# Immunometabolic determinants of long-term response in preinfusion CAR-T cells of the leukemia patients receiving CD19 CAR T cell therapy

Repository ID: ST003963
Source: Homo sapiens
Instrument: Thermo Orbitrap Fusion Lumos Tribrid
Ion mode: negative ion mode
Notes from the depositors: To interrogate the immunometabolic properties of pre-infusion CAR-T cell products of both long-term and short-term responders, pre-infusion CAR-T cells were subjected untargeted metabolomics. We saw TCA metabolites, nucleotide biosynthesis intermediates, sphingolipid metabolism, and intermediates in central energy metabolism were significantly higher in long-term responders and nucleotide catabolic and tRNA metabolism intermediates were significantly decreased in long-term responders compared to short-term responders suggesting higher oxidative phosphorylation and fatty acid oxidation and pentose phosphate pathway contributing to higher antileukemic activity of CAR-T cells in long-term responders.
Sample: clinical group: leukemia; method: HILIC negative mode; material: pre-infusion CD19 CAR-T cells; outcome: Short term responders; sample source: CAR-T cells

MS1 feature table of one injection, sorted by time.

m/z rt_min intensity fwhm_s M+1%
94.9806 5.98 2.2e5 21 -
218.1032 5.98 1.2e5 8 -
168.8362 5.98 8.1e4 11 -
113.9890 5.98 4.3e4 71 -
255.8804 5.98 3.3e4 13 -
174.8285 5.98 3.0e4 10 -
194.9061 5.99 1.5e5 29 -
277.0885 5.99 7.5e4 6 -
289.9991 5.99 4.0e4 13 -
256.0591 5.99 3.7e4 14 -
320.0189 5.99 3.7e4 6 -
295.8197 5.99 3.5e4 6 -
165.0813 6.00 2.6e5 5 -
257.9835 6.00 8.2e4 5 -
172.8304 6.00 6.9e4 12 -
171.0274 6.00 4.8e4 13 -
71.0138 6.00 4.1e4 33 -
224.0369 6.00 4.0e4 10 -
302.0549 6.00 3.7e4 13 -
291.8571 6.00 3.1e4 13 -
116.0099 6.01 1.2e5 8 -
201.6858 6.01 8.1e4 3 -
202.1025 6.01 7.4e4 8 -
290.9478 6.01 6.3e4 9 -
201.0710 6.01 5.1e4 19 -
247.9973 6.01 3.8e4 7 -
314.9922 6.01 3.4e4 12 -
100.9336 6.01 2.9e4 6 -
165.0828 6.02 2.1e5 8 -
165.0846 6.02 1.9e5 2 -
72.0090 6.02 7.0e4 10 -
334.0343 6.02 5.6e4 8 -
87.0200 6.02 5.5e4 13 -
285.0990 6.02 3.2e4 10 -
395.0577 6.02 3.1e4 7 -
300.9387 6.02 3.1e4 9 -
115.0401 6.03 2.6e5 16 -
100.0040 6.03 2.0e5 10 -
432.9536 6.03 4.5e4 10 -
89.0276 6.03 4.5e4 10 -
268.9631 6.04 4.0e4 15 -
203.0819 6.04 2.9e4 5 -
421.0538 6.04 2.9e4 7 -
225.0306 6.05 1.6e5 10 -
261.0627 6.05 8.9e4 9 -
398.1235 6.05 5.0e4 14 -
303.1097 6.05 3.5e4 9 -
267.0654 6.05 3.4e4 11 -
201.9585 6.05 4.5e4 26 -
181.0700 6.05 3.4e4 9 -
192.9587 6.05 3.2e4 19 -
151.0514 6.05 3.0e4 48 -
353.1393 6.06 3.1e5 8 20
394.0554 6.06 1.5e5 8 -
166.0720 6.06 9.2e4 9 -
435.1425 6.06 7.4e4 7 -
323.0642 6.06 5.5e4 9 -
114.9363 6.06 4.9e4 22 -
445.0978 6.06 4.0e4 8 -
298.9419 6.06 3.1e4 10 -
290.9687 6.07 1.5e5 10 15
285.9997 6.07 1.3e5 14 -
329.0813 6.07 1.3e5 9 -
318.0611 6.07 3.7e4 11 -
425.1238 6.07 3.2e4 12 -
517.1455 6.07 2.8e4 5 -
339.0391 6.08 1.2e5 10 -
202.4723 6.08 6.8e4 5 -
156.9977 6.08 5.5e4 21 -
341.9661 6.08 5.4e4 11 -
305.0368 6.08 5.4e4 9 -
340.0424 6.08 4.9e4 11 -
123.9021 6.08 4.9e4 23 -
202.0486 6.08 4.7e4 4 -
155.0098 6.08 3.5e4 64 -
250.0525 6.09 9.3e4 11 -
411.0847 6.09 4.0e4 8 -
387.0401 6.09 3.9e4 8 -
178.2918 6.09 3.7e4 8 -
202.1154 6.09 3.2e4 11 -
217.0028 6.11 1.9e5 21 -
201.6828 6.11 7.7e4 11 -
96.9763 6.12 8.0e4 24 -
273.8910 6.12 2.8e4 15 -
111.0201 6.13 3.1e5 84 -
165.0194 6.13 7.9e4 22 -
217.0295 6.13 4.1e4 12 -
75.0100 6.13 4.0e4 10 -
75.0105 6.13 3.8e4 15 -
231.9782 6.13 3.2e4 23 -
112.9878 6.13 2.9e4 29 -
202.0569 6.13 7.0e4 3 -
236.9712 6.13 3.3e4 18 -
232.9754 6.14 3.3e5 18 -
130.0874 6.14 1.6e5 22 -
215.0325 6.14 7.9e4 13 -
116.9725 6.15 1.9e5 14 -
103.0037 6.15 1.9e5 11 -
233.9242 6.15 1.1e5 26 -
234.9215 6.15 7.7e4 24 -
202.0416 6.15 3.4e4 11 -
215.9598 6.15 2.9e4 11 -
165.0340 6.16 2.4e5 6 7
234.9758 6.16 8.3e4 21 -
235.9535 6.17 2.0e5 18 -
292.8915 6.17 1.9e5 12 -
165.1484 6.17 1.7e5 11 9
292.9457 6.17 8.6e4 22 -
268.9422 6.17 3.1e4 11 -
346.8788 6.17 3.0e4 13 -
313.9310 6.18 1.3e5 13 -
364.0877 6.18 6.5e4 10 -
104.0100 6.18 4.1e4 10 -
233.9785 6.18 3.6e4 15 -
314.9790 6.18 3.5e4 10 -
247.1514 6.19 4.4e4 10 -
290.8834 6.19 3.5e4 9 -
102.0197 6.20 1.8e5 34 -
310.9021 6.20 1.1e5 12 -
370.8688 6.20 8.3e4 14 -
129.0557 6.21 2.1e5 11 6
118.9695 6.21 7.6e4 18 -
174.9546 6.21 6.7e4 16 -
293.8910 6.21 4.1e4 14 -
257.9606 6.21 3.1e4 9 -
196.9946 6.22 2.7e5 13 -
173.9575 6.22 9.7e4 15 -
268.9013 6.22 4.8e4 18 -
141.0109 6.22 3.7e4 5 -
254.9065 6.22 3.7e4 10 -
336.9642 6.22 5.1e4 9 -
230.9163 6.22 3.2e4 11 -
286.9508 6.22 2.9e4 9 -
314.9281 6.23 1.6e5 9 -
276.9428 6.23 7.3e4 8 -
334.9385 6.23 6.3e4 9 -
374.8946 6.23 5.2e4 10 -
157.0119 6.23 5.0e4 6 -
396.9308 6.23 4.6e4 9 -
278.9975 6.23 4.5e4 9 -
418.9129 6.23 4.3e4 7 -
358.8917 6.23 3.1e4 4 -
115.0401 6.24 2.6e5 3 -
116.0254 6.24 2.2e5 10 -
154.9474 6.24 2.1e5 15 -
256.9610 6.24 2.0e5 9 -
143.9914 6.24 8.2e4 11 -
358.9462 6.24 7.4e4 6 -
336.9100 6.24 6.6e4 9 -
236.9529 6.24 5.6e4 14 -
338.9641 6.24 4.5e4 9 -
315.9276 6.24 4.1e4 10 -
170.0071 6.24 4.0e4 4 -
116.9725 6.25 2.3e5 6 -
254.9610 6.25 1.9e5 10 -
223.0199 6.25 1.9e5 8 9
305.0232 6.25 1.4e5 6 -
387.0263 6.25 6.7e4 6 -
278.0005 6.25 5.3e4 14 -
414.8872 6.25 2.9e4 8 -
178.9838 6.25 2.8e4 12 -
159.9864 6.25 2.8e4 3 -
141.0221 6.26 9.1e4 11 15
141.0206 6.26 6.1e4 15 -
124.0040 6.27 3.2e4 8 -
307.0326 6.28 1.8e5 2 -
533.0168 6.28 8.2e4 3 -
241.0033 6.28 4.8e4 4 -
254.0198 6.28 3.5e4 2 -
132.0125 6.28 3.0e4 10 -
453.0763 6.29 3.2e5 3 14
200.9855 6.29 2.5e5 3 -
143.0264 6.29 2.3e5 6 -
98.0248 6.29 1.7e5 5 -
475.0579 6.29 1.6e5 3 -
367.0008 6.29 1.5e5 3 -
325.0161 6.29 1.2e5 3 -
181.0003 6.29 1.1e5 5 -
394.0198 6.29 1.0e5 3 -
308.0358 6.29 7.7e4 3 -
511.0350 6.29 7.4e4 3 -
228.0042 6.29 7.2e4 4 -
318.9977 6.29 7.1e4 3 -
286.0541 6.29 5.6e4 2 -
372.0378 6.29 5.5e4 3 -
368.9982 6.29 5.4e4 4 -
234.9848 6.29 5.0e4 4 -
619.0925 6.29 4.5e4 2 -
372.9873 6.29 4.5e4 6 -
424.9598 6.29 4.1e4 2 -
303.0341 6.29 4.1e4 2 -
350.0557 6.29 3.9e4 4 -
210.9402 6.29 3.8e4 3 -
641.0739 6.29 3.5e4 2 -
376.9577 6.29 3.3e4 3 -
179.0032 6.30 3.1e5 5 -
409.1123 6.30 2.3e5 3 22
261.0529 6.30 1.6e5 5 -
91.0302 6.30 1.2e5 6 -
323.0369 6.30 9.8e4 5 -
